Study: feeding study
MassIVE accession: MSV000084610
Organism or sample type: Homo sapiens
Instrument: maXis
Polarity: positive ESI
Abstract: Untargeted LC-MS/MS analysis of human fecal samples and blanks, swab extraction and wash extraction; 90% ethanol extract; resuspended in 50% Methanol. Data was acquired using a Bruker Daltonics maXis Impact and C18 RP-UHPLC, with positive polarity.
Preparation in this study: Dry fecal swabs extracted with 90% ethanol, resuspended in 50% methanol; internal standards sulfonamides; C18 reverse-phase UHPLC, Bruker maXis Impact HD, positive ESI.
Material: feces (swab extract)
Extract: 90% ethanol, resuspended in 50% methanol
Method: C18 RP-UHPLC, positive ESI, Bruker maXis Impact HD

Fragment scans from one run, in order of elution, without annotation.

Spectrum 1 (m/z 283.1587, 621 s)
strong (>30%): 107.088 109.102 121.103 123.083 137.098
medium (5-30%): 95.086 97.064 109.067 111.047 111.083 133.103 149.099 153.055 165.094

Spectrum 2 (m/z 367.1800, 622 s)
strong (>30%): 109.103 121.103 123.043 123.083 124.088 137.098 179.071 181.086 183.066 193.086 209.082 237.114
medium (5-30%): 107.088 365.202

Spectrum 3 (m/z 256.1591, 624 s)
strong (>30%): 137.098
medium (5-30%): 95.086 97.067 98.061 99.046 109.102 119.089 122.074 123.083 138.100 139.077 161.099 179.110 256.159

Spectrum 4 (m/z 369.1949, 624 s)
strong (>30%): 109.103 121.103 123.044 123.082 137.097 237.114
medium (5-30%): 95.087 97.066 107.086 139.078 179.108 181.086 183.065 209.083

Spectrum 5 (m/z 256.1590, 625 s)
strong (>30%): 137.099
medium (5-30%): 95.086 97.065 98.062 109.066 109.102 111.082 119.089 122.074 122.099 123.082 138.100 139.077 179.109

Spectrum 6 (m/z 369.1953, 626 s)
strong (>30%): 97.066 109.103 123.044 123.082 137.098 179.070 181.087 183.067 237.114 369.192
medium (5-30%): 107.088 121.065 195.103 209.083

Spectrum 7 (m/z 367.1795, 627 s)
strong (>30%): 109.103 123.044 123.082 123.119 124.088 133.104 137.098 237.114
medium (5-30%): 95.087 107.088 111.083 121.103 179.070 193.087

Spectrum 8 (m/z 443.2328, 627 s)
strong (>30%): 109.068 123.043 123.083 124.088 137.099 139.078 165.094 179.070 197.081 237.114 255.125
medium (5-30%): 97.066 111.082 137.059

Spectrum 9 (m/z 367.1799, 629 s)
strong (>30%): 95.087 99.047 107.087 109.102 121.103 123.044 123.082 124.087 137.098 179.069 183.065 209.083 237.113 307.157

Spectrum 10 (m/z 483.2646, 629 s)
strong (>30%): 123.045 123.082 124.088 137.097 139.077 181.087 237.115
medium (5-30%): 121.104 123.119 137.059 223.098 235.135 295.156 481.251

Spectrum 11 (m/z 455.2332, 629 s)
strong (>30%): 109.102 123.043 123.082 124.088 137.060 137.098 139.076 209.082 267.125
medium (5-30%): 95.087 121.104 153.092 197.080 255.122

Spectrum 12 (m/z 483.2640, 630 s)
strong (>30%): 123.044 123.082 124.089 181.087
medium (5-30%): 97.066 109.102 111.083 121.104 179.108 195.102 209.082 237.113 251.130 481.282

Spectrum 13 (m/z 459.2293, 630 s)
strong (>30%): 97.066 123.044 123.082 124.088 137.060 137.100 169.088 255.125
medium (5-30%): 99.045 109.102 121.103 139.077 183.065 197.083

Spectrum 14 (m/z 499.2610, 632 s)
strong (>30%): 97.066 121.103 123.044 123.083 124.089 137.060 137.099 179.108 181.088 195.102 197.083 237.115 255.124
medium (5-30%): 99.045

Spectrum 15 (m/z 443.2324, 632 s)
strong (>30%): 109.066 123.043 123.083 124.088 137.099 139.078 181.087 237.115 255.125
medium (5-30%): 95.088 97.066 137.061 179.110 195.104

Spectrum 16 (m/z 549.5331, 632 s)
strong (>30%): 95.087 97.066 99.046 109.103 121.103 123.082 123.118 137.099 137.135 151.151 165.092 531.522 532.527 547.518

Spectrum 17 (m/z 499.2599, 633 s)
strong (>30%): 97.066 123.043 123.082 124.088 137.059 137.097 139.078 181.087 193.085 195.102 223.098 237.112 251.130 255.127

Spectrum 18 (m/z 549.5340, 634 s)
strong (>30%): 95.087 97.066 109.103 121.104 123.044 123.082 123.119 124.088 137.098 137.135 151.150 197.083 531.524 547.519

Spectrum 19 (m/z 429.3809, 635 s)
strong (>30%): 165.094
medium (5-30%): 149.099 163.115 164.086 166.097 177.094 191.110 205.126 219.142 429.380
weak (<5%): 123.082 124.089 137.097 175.115

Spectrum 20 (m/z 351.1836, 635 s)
strong (>30%): 109.104 123.082 235.098 293.143
medium (5-30%): 95.087 97.067 121.103 123.044 137.096 149.135 237.115 349.168 349.198 351.183

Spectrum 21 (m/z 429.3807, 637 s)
strong (>30%): 165.093
medium (5-30%): 109.103 123.083 124.088 137.097 149.099 163.114 164.085 166.097 177.094 191.109 205.125 219.143 429.382

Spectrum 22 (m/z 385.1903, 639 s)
strong (>30%): 97.066 109.102 123.043 123.082 124.087 137.099 183.065 237.113 255.123
medium (5-30%): 109.066 111.083 113.060 121.102 139.078

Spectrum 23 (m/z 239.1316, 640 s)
strong (>30%): 109.066 119.087 121.103 123.083 137.098
medium (5-30%): 91.055 105.071 109.103 111.082 121.068 135.083 161.099 163.115 179.108

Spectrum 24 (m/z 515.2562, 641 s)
strong (>30%): 97.066 99.046 109.103 121.102 123.045 123.082 124.088 137.059 137.099 139.076 181.087 195.104 197.081 237.114

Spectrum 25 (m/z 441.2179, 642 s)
strong (>30%): 97.066 121.103 123.082 124.088 137.098
medium (5-30%): 123.044 139.078 179.110 193.089 197.081 209.083 237.115 255.125 439.235

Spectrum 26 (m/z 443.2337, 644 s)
strong (>30%): 109.067 109.103 121.104 123.043 123.082 124.089 137.098 139.077 179.110
medium (5-30%): 95.086 97.067 181.087 195.103 237.112

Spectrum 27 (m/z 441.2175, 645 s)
strong (>30%): 109.103 123.043 123.082 124.089
medium (5-30%): 97.066 111.083 113.060 121.103 137.060 137.098 181.086 209.082 237.113 255.126

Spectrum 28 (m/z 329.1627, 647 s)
strong (>30%): 97.068 121.102 123.083 123.119 137.098
medium (5-30%): 95.088 99.045 107.087 109.066 109.102 123.045 169.091 183.064 255.122

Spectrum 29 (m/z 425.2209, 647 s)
strong (>30%): 123.083 124.089 195.103 237.114
medium (5-30%): 97.067 109.103 111.082 113.060 123.044 125.095 137.097 139.078 165.092 235.134

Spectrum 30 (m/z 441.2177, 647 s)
strong (>30%): 123.043 123.082 124.088 181.087 237.113
medium (5-30%): 95.086 97.065 121.103 125.093 137.061 137.099 209.083 255.125 439.239

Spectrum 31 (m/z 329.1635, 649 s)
strong (>30%): 97.066 109.102 123.082 137.097 169.089
medium (5-30%): 95.086 107.086 111.083 113.062 121.103 123.119 139.075 183.066 255.125

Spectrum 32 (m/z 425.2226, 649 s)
strong (>30%): 123.044 123.083 124.089 237.114
medium (5-30%): 109.066 121.103 125.095 137.099 139.079 151.076 195.100 223.099 423.210 425.219

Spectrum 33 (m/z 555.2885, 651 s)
strong (>30%): 97.066 121.104 123.042 123.083 124.089 137.098 169.089 179.072 181.087 195.102 197.082 295.157
medium (5-30%): 109.102 153.094

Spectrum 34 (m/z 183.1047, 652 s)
strong (>30%): 123.083
medium (5-30%): 77.041 81.071 91.058 95.051 95.087 104.062 107.049 108.061 116.974 121.102 124.086 125.062
weak (<5%): 96.090

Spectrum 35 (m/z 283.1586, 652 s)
strong (>30%): 109.103 123.082 137.099 151.079
medium (5-30%): 95.088 97.067 113.060 119.087 121.102 135.120 145.102 159.121 163.117 179.109

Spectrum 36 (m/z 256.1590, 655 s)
strong (>30%): 137.098
medium (5-30%): 95.086 97.066 98.062 99.046 100.078 109.103 111.081 121.103 123.082 138.100 139.077 139.112 179.110

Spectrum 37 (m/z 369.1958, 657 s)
strong (>30%): 109.102 123.082 137.098 237.114
medium (5-30%): 97.067 121.102 123.042 124.088 125.096 135.119 139.078 179.071 181.087 183.067

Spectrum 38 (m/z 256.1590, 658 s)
strong (>30%): 137.098
medium (5-30%): 95.087 97.067 98.061 99.045 109.102 121.104 122.074 123.082 138.101 139.077 149.097 179.110 256.156

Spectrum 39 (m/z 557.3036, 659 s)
strong (>30%): 97.066 109.067 109.104 123.044 123.082 124.088 139.077
medium (5-30%): 101.061 121.102 137.098 181.087 237.115 311.155 555.289

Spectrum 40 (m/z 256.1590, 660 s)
strong (>30%): 137.099
medium (5-30%): 93.072 95.087 97.066 98.062 99.046 109.103 111.082 121.102 123.082 124.088 138.104 139.077 179.109

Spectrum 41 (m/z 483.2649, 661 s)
strong (>30%): 123.082 124.089
medium (5-30%): 95.086 97.066 113.062 121.103 123.043 125.096 137.100 139.078 179.110 181.088 237.113 295.154

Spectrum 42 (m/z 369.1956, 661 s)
strong (>30%): 97.066 109.104 123.082 124.088 137.098 237.115
medium (5-30%): 93.070 107.087 111.080 121.103 123.045 135.083 183.066 369.193

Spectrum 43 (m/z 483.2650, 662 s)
strong (>30%): 123.083 124.089
medium (5-30%): 97.066 111.081 113.060 123.044 137.099 139.079 179.111 181.087 195.104 209.081 237.114 483.265

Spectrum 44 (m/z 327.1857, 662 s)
strong (>30%): 109.103 121.103 123.082 137.098
medium (5-30%): 95.087 97.066 107.086 109.066 111.082 113.060 123.044 123.119 133.102 139.079

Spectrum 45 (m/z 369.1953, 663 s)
strong (>30%): 107.087 121.104 123.045 123.082 124.088 137.098 237.115
medium (5-30%): 93.072 109.102 111.083 139.077 179.072 181.087 183.063

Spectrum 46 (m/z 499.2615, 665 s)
strong (>30%): 97.067 113.062 123.043 123.083 124.089 137.098 195.104
medium (5-30%): 109.103 121.104 177.092 181.086 197.080 255.128 295.159

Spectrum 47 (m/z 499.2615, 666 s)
strong (>30%): 97.066 123.043 123.082 124.089 137.097
medium (5-30%): 109.104 111.082 113.061 115.076 121.103 139.078 179.110 195.103 237.115

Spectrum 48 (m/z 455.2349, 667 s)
strong (>30%): 97.066 121.103 123.043 123.083 124.088
medium (5-30%): 95.087 109.065 109.102 125.061 137.060 137.098 169.092 195.104 255.123

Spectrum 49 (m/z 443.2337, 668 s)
strong (>30%): 95.088 97.066 99.046 121.102 123.043 123.083 124.089
medium (5-30%): 109.105 113.060 137.059 137.098 139.077 237.111 255.126

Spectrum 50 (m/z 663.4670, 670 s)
strong (>30%): 439.211 495.276 496.278 551.339 607.403
medium (5-30%): 123.042 123.082 383.146 440.214 497.283 552.343 608.405 663.462
weak (<5%): 155.110

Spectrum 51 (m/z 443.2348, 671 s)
strong (>30%): 109.102 123.043 123.082 124.088 137.098 139.078
medium (5-30%): 97.066 99.044 113.063 121.103 137.060 153.096 237.115 255.122

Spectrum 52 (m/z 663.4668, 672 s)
strong (>30%): 439.213 495.275 496.281 551.339 607.402
medium (5-30%): 123.083 383.150 440.215 497.282 552.343 553.346 608.405 663.465
weak (<5%): 609.409

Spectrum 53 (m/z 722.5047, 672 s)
strong (>30%): 495.276 496.279 551.340 552.343 607.403 608.404 663.467 664.472
medium (5-30%): 439.214 553.346 609.407 665.471 685.449 686.452

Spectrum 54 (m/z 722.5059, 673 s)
strong (>30%): 495.276 496.279 551.340 552.343 607.403 608.408 663.467
medium (5-30%): 439.212 553.344 609.407 664.470 665.471 685.451
weak (<5%): 497.280

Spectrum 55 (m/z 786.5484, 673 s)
strong (>30%): 124.089 495.276 551.341 607.403 663.467
medium (5-30%): 122.099 123.044 125.094 197.082 439.214 496.278 552.346 608.404 664.471

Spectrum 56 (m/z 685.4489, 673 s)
strong (>30%): 685.450
medium (5-30%): 123.044 123.082 124.087 137.060 179.109 209.083 237.115 255.125 323.152 329.164 341.163 369.197 381.195

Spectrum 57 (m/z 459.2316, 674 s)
strong (>30%): 109.067 123.083 124.088 137.098
medium (5-30%): 97.067 99.046 109.103 111.082 121.103 123.046 137.061 155.110 255.126 457.347

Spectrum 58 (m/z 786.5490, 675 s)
strong (>30%): 124.089 551.340 607.402 663.466
medium (5-30%): 97.066 122.098 123.042 123.084 125.093 495.275 496.282 552.342 608.406 664.469

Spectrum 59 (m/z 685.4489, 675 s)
strong (>30%): 685.451
medium (5-30%): 97.067 123.042 123.082 137.060 179.111 181.088 197.082 209.083 223.098 255.123 311.151 329.160 341.166

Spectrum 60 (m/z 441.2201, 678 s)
strong (>30%): 109.102 123.045 123.083 124.089 237.114
medium (5-30%): 97.067 125.095 137.059 137.099 147.122 169.089 179.109 209.082 255.125

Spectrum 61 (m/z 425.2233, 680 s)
strong (>30%): 123.083 124.089 237.114
medium (5-30%): 95.087 109.103 123.042 123.119 137.063 137.098 179.072 179.110 181.087 195.104 295.158

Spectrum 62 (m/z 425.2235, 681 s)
strong (>30%): 123.082 124.089
medium (5-30%): 109.102 121.104 123.045 123.119 137.102 139.079 151.151 181.087 235.138 237.114 295.158 425.220

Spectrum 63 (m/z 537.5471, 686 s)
strong (>30%): 282.285
medium (5-30%): 123.082 124.089 281.302 283.288 299.311
weak (<5%): 113.062 139.079 284.293 300.314 537.543

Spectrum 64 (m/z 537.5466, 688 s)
strong (>30%): 282.286
medium (5-30%): 281.301 283.288 299.312
weak (<5%): 123.082 124.088 284.291 300.315 537.548

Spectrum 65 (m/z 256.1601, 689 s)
strong (>30%): 137.098
medium (5-30%): 95.087 98.062 105.073 107.087 109.102 111.085 119.088 121.104 122.076 123.083 138.100 139.078 179.109

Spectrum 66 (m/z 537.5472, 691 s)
strong (>30%): 282.286
medium (5-30%): 281.301 283.289 299.312
weak (<5%): 284.293 300.315 537.546

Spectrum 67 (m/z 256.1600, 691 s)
strong (>30%): 109.103 123.083 137.100
medium (5-30%): 95.087 97.067 98.062 107.087 119.088 121.103 122.074 139.078 149.097 161.099 179.111

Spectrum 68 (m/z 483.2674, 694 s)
strong (>30%): 123.082 124.089
medium (5-30%): 97.066 123.043 137.061 137.099 139.078 139.114 153.093 179.110 181.088 235.137 237.114 481.264

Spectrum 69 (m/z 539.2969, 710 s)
strong (>30%): 282.286
medium (5-30%): 97.067 123.044 123.082 124.088 181.088 223.101 235.138 237.117 281.305 283.286 295.159 299.312 537.278

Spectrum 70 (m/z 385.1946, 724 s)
strong (>30%): 123.044 183.068 255.128
medium (5-30%): 97.067 125.024 137.062 139.079 179.074 179.110 181.088 195.102 209.081 223.099 237.115

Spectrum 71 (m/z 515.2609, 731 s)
strong (>30%): 123.045 137.061 181.087 193.089 197.084 209.085 237.120
medium (5-30%): 179.075 183.069 251.131 255.126 267.127 295.161 513.284

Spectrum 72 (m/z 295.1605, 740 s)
strong (>30%): 179.072 195.104 237.116
medium (5-30%): 109.106 123.045 137.060 180.077 207.108 221.123 235.099 235.137 293.144 293.189 295.158

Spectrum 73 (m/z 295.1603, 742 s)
strong (>30%): 179.073 195.107 237.117
medium (5-30%): 123.046 123.085 180.079 207.105 221.120 223.104 235.102 238.122 293.143 293.179 295.161

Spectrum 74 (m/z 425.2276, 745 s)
strong (>30%): 123.045 177.093 193.089 195.105 209.084 223.100 235.138 237.118 267.129 295.160 423.212 423.246 425.226
medium (5-30%): 121.065

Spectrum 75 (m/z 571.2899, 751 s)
strong (>30%): 123.045 137.061 181.090 193.089 195.105 197.086 209.083 223.102 235.137 237.117 251.133 255.128 311.155 329.166

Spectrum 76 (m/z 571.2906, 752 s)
strong (>30%): 123.045 137.060 181.089 195.106 197.085 209.084 237.117 253.112 253.147 255.129 295.161 311.157 313.169 329.168

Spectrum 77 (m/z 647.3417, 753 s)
strong (>30%): 123.045 137.060 181.088 197.085 237.117 255.127 329.168 341.168
medium (5-30%): 195.106 209.084 211.098 223.098 311.155 385.194

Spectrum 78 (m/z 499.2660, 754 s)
strong (>30%): 123.045 177.094 181.089 195.105 197.084 209.084 235.139 237.117 251.133 253.111 255.129 295.161
medium (5-30%): 137.062 267.130

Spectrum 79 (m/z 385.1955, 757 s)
strong (>30%): 121.065 123.045 179.073 181.088 183.068 237.117 255.129
medium (5-30%): 137.061 163.078 165.058 193.089 197.084 209.086 223.099

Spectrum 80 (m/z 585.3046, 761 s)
strong (>30%): 121.065 123.046 137.062 179.109 181.088 195.106 197.085 209.084 237.118 255.131 267.128 295.158 325.173 329.166

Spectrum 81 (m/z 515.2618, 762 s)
strong (>30%): 123.045 137.062 179.074 181.088 195.104 197.084 209.085 237.118 255.128
medium (5-30%): 223.101 267.126 283.124 295.161 513.280

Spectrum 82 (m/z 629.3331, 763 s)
strong (>30%): 123.045 137.061 181.089 193.089 195.105 197.084 209.086 223.100 237.115 255.128 311.155 323.155 329.168
medium (5-30%): 325.169

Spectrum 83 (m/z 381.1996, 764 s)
strong (>30%): 209.085 381.199
medium (5-30%): 123.045 137.062 179.073 193.090 195.106 223.102 235.137 237.118 251.095 251.130 321.141 323.154

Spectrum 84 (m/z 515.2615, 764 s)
strong (>30%): 123.045 137.060 181.088 197.085 209.085 223.100 237.117 255.129 267.127 513.272
medium (5-30%): 163.077 179.074 195.105 235.139

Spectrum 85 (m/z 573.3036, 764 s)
strong (>30%): 123.045 137.061 165.057 181.091 195.105 209.083 211.099 237.117 251.135 255.128 267.127 311.156 329.168
medium (5-30%): 269.144

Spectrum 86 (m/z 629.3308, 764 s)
strong (>30%): 123.045 137.061 179.073 181.089 197.084 209.085 237.116 255.128 267.129 295.161 311.155 323.156 325.173 329.167

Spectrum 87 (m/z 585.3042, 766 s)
strong (>30%): 123.045 137.061 181.088 193.089 195.106 197.083 209.085 223.102 237.117 267.130 283.122 311.155 329.169 341.167

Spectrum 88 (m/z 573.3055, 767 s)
strong (>30%): 123.045 137.061 181.090 195.104 197.085 209.084 223.103 237.117 253.113 255.129 269.144 295.163 329.164 571.327

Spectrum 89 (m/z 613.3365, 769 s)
strong (>30%): 123.045 137.061 181.087 183.068 195.106 197.084 209.085 223.101 237.116 253.114 255.129 295.160 311.156 329.165

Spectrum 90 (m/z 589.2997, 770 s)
strong (>30%): 123.045 137.061 181.088 193.090 195.105 197.084 209.084 255.128 329.168 587.563
medium (5-30%): 211.101 295.158 311.158 341.169

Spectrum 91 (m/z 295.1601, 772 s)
strong (>30%): 179.073 237.116 295.160
medium (5-30%): 123.043 165.093 180.077 195.103 207.105 235.102 235.137 238.118 239.096 293.144 293.182
